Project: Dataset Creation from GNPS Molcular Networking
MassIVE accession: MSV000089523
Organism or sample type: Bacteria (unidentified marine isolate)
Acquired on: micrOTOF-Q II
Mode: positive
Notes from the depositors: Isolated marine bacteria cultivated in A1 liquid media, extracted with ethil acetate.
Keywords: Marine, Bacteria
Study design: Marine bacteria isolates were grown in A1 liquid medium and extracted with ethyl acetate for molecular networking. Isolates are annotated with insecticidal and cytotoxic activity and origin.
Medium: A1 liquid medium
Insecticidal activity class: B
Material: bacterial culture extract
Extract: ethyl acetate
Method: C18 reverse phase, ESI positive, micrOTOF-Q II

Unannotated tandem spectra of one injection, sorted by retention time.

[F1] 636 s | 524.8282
strong (>30%): 281.103 492.140 507.139 522.219 523.218
medium (5-30%): 85.064 99.037 110.085 121.068 159.069 174.058 265.156 267.121 278.073 280.129 282.125 285.129 319.108 323.131 325.109 338.131 342.175 345.082 354.052 357.201 366.123 369.171 386.097 389.114 423.083 433.115 438.200 505.167 506.174 508.173 509.162

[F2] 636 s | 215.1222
strong (>30%): 115.055 121.076
medium (5-30%): 91.056 101.982 103.064 104.044 107.051 114.948 116.056 117.055 128.064 129.063 130.090 133.052 139.089 141.062 170.070 186.893
weak (<5%): 122.944 142.048

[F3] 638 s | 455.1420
strong (>30%): 395.123 424.116 437.138
medium (5-30%): 130.063 173.059 201.059 259.079 278.104 281.162 288.099 293.088 295.098 300.088 302.111 303.094 317.108 319.089 331.092 335.092 337.111 342.081 347.083 353.126 354.114 376.106 377.113 378.123 396.117 406.133 419.132 423.077 425.116 435.141 436.152 438.131 453.162

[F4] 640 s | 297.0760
strong (>30%): 130.064
medium (5-30%): 103.053 106.077 108.072 109.853 111.039 115.042 120.063 123.032 125.062 158.063 199.049 247.105 257.078 261.869 263.134 268.204 269.114 270.156 272.989 277.125 278.176 279.071 279.195 280.149 281.064 281.251 282.099 283.127 284.742 287.683 294.091 294.959 295.119
weak (<5%): 98.122

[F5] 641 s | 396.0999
strong (>30%): 98.094 116.049 120.034 123.049 130.057 133.079 178.010 263.083 270.143 274.078 279.117 283.095 284.112 285.113 287.093 289.095 297.070 306.097 307.134 339.080 343.074 350.101 355.128 360.076 362.225 368.108 371.895 372.222 376.130 378.112 380.101 381.114 381.211 394.158
medium (5-30%): 276.108 302.066

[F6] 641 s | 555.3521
strong (>30%): 133.086 397.241 537.174 539.193 553.212
medium (5-30%): 122.069 130.074 265.169 285.103 297.078 298.073 300.156 309.193 310.150 316.165 326.091 337.118 353.225 360.112 368.129 378.129 396.353 406.109 412.314 419.127 441.285 481.084 535.154 536.169 540.223 552.256 555.345

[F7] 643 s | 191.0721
strong (>30%): 95.048 103.049 105.076 115.063 116.057 123.036 151.029 191.075
medium (5-30%): 89.860 91.054 94.051 106.067 107.051 108.042 121.076 122.037 130.071 131.057 133.056 143.065 147.052 161.071
weak (<5%): 103.956

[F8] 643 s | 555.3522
strong (>30%): 130.067 133.084 283.171 293.118 296.133 300.168 309.177 353.212 390.101 441.260 536.160 539.229 540.215 553.235
medium (5-30%): 121.026 131.059 143.082 276.150 295.118 297.125 306.064 312.125 316.090 329.065 332.124 353.100 357.167 363.143 397.124 399.154 413.183 415.239 520.115 535.140 547.334 552.240

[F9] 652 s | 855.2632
strong (>30%): 413.133 414.136 414.333
medium (5-30%): 415.138 415.337 443.127 444.127
weak (<5%): 201.055 354.099 371.123 372.129 416.152 416.328 426.129 560.391

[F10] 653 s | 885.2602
strong (>30%): 425.120 426.119 443.134 444.135 445.141
medium (5-30%): 258.051 297.072 298.194 307.056 321.068 322.078 341.204 349.124 350.108 351.087 352.074 353.221 405.149 408.128 409.109 414.150 414.316 428.140 441.939 444.293 445.314 446.155 446.442 447.203 456.103 457.178 475.338 528.192 529.162 695.155 869.237

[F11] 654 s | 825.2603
strong (>30%): 413.132 414.136 414.334
medium (5-30%): 415.138 415.341
weak (<5%): 173.065 201.055 354.110 371.116 372.125 416.339 443.132 465.114

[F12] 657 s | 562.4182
strong (>30%): 560.392
medium (5-30%): 98.092
weak (<5%): 398.339 559.381

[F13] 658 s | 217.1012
strong (>30%): 104.045 107.049 108.066 117.056 118.063 120.070 145.077 146.074
medium (5-30%): 89.029 91.055 94.048 95.078 102.047 103.055 105.050 106.047 108.147 109.076 111.050 115.049 119.060 121.072 128.114 129.066 130.066 133.073 147.060 173.068 174.101 202.078
weak (<5%): 93.045 128.996 132.039 140.097 159.134 161.054

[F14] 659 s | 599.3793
strong (>30%): 282.134 300.167 301.180 309.024 309.187 311.091 330.120 353.118 415.119 557.195 567.295 570.146 570.335 583.167 597.240
medium (5-30%): 132.088 133.078 243.158 262.105 265.157 302.110 307.111 312.117 314.079 317.171 327.190 328.136 349.126 354.207 414.312 426.090 463.137 479.079 582.363 590.664 596.243

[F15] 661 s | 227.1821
strong (>30%): 114.091 154.160
medium (5-30%): 85.036 91.050 94.051 97.064 98.092 100.107 102.041 103.063 107.042 108.069 109.005 110.073 111.090 112.107 113.046 115.051 116.073 119.037 126.053 130.046 131.040 133.081 140.047 143.078 146.064 155.161 170.103 171.115
weak (<5%): 109.077 116.961 162.962 200.062

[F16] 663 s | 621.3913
strong (>30%): 133.083 254.147 265.083 265.169 273.122 281.082 283.197 287.172 296.190 307.108 345.105 346.106 353.225 392.181 397.234 398.133 435.198 441.260 486.175 548.181 618.406 619.291
medium (5-30%): 155.098 264.100 270.115 309.200 315.113 371.248 409.242 416.019 423.255 451.114 546.160 560.168 577.320 600.319

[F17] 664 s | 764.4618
strong (>30%): 764.456
weak (<5%): 98.094 120.038 275.094 279.024 318.151 320.058 321.102 335.098 336.096 338.105 351.077 352.123 353.118 357.186 372.126 376.147 380.111 398.332 407.212 412.129 413.127 415.339 416.346 433.090 451.211 453.123 465.165 474.103 490.195 502.233 506.326 604.580 691.871 693.163 722.742

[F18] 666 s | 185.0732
strong (>30%): 103.048 113.035 114.028 115.050 140.047
medium (5-30%): 91.046 97.003 99.002 99.070 102.036 105.052 116.068 117.075 126.031 129.060 130.069 141.048 142.067 154.056 166.052 181.069
weak (<5%): 95.964 125.871 157.064

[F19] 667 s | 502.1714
strong (>30%): 502.169
medium (5-30%): 284.113 302.130 484.158
weak (<5%): 89.031 97.075 108.054 130.039 137.050 173.076 254.102 280.110 303.191 304.131 308.176 311.095 311.305 312.151 353.098 360.135 362.129 363.088 364.141 377.108 389.184 414.347 443.168 467.140 469.156 482.128 483.140 484.872 485.147 486.176 487.110 500.176

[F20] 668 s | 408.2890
strong (>30%): 408.288
medium (5-30%): 120.081
weak (<5%): 92.051 103.056 105.064 106.064 107.076 119.082 121.089 122.087 129.067 131.087 134.094 143.077 145.094 146.098 157.093 162.100 173.053 295.153 297.083 300.131 301.132 351.098 366.157 390.292 393.116 406.198

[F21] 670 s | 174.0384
strong (>30%): 102.047 103.049 115.051 131.068
medium (5-30%): 89.032 91.050 99.009 101.934 102.934 107.044 109.068 116.054 121.001 128.043 129.049 129.987 130.061 145.995 147.017 172.009
weak (<5%): 105.039 117.991

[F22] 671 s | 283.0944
strong (>30%): 283.094
medium (5-30%): 263.109 265.086
weak (<5%): 79.906 93.055 94.033 98.092 107.065 108.038 113.063 117.060 121.047 122.049 123.074 124.062 130.056 140.052 148.055 149.063 155.158 165.062 208.838 222.149 236.120 252.160 255.078 256.150 261.825 264.111 265.807 266.068 268.067 280.984 281.138

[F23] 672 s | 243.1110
strong (>30%): 105.031 115.055 145.063 173.058
medium (5-30%): 91.050 102.043 103.050 106.038 116.063 117.072 127.052 131.049 144.058 174.063 201.052
weak (<5%): 92.065 107.044 113.041 114.974 119.002 128.070 129.073 139.054 141.065 146.071 148.051 152.069 155.063 202.057 225.086

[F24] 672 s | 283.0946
strong (>30%): 283.093
medium (5-30%): 106.037 121.047 122.051 123.056 149.066 263.120 264.107 265.084 281.117
weak (<5%): 75.936 97.986 100.021 107.058 116.102 120.061 124.986 139.013 141.013 148.065 150.064 165.018 196.057 197.061 215.118 216.108 228.922 240.062 245.083 250.061 253.125 257.142 264.738 266.130

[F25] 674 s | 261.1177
strong (>30%): 115.053 145.064 173.061
medium (5-30%): 91.050 103.051 105.032 116.057 117.067 131.048 144.056 146.068 174.065 175.074 201.059
weak (<5%): 106.038 127.052 128.061 134.035 141.069 155.060 159.045 172.055 202.062 217.091 243.110

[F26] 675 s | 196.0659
strong (>30%): 96.005 97.009 106.993 107.993 121.066 122.076 123.008 134.009
medium (5-30%): 90.016 92.041 94.995 98.009 98.053 110.930 125.004 135.106 147.090 152.042 157.070 181.006

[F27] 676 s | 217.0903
strong (>30%): 105.031 107.051 108.061 109.074
medium (5-30%): 91.052 106.037 115.056 116.055 121.070 128.059 140.055 175.065 199.070 217.093
weak (<5%): 89.043 93.045 95.050 102.045 103.046 106.967 114.947 117.070 118.045 120.054 121.001 129.066 131.058 132.030 141.012 143.093 155.049 176.046 215.123

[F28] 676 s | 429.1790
strong (>30%): 370.142 429.177
medium (5-30%): 352.132 358.139 371.150 412.318 427.334
weak (<5%): 170.098 173.062 334.123 353.133 426.334

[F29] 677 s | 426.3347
strong (>30%): 370.140 426.332
medium (5-30%): 352.134 358.139
weak (<5%): 98.091 107.045 126.123 170.101 173.063 308.131 319.114 334.112 340.147 410.303 424.257

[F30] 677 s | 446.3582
strong (>30%): 446.359
medium (5-30%): 98.092
weak (<5%): 99.098 103.048 119.078 124.067 240.257 253.084 259.051 271.107 271.155 274.154 313.105 320.206 324.141 332.137 333.093 338.088 339.138 364.155 384.323 385.331 387.121 389.140 399.280 400.700 410.291 413.122 415.291 427.159 427.291 428.276 429.101 430.261 444.179 444.327
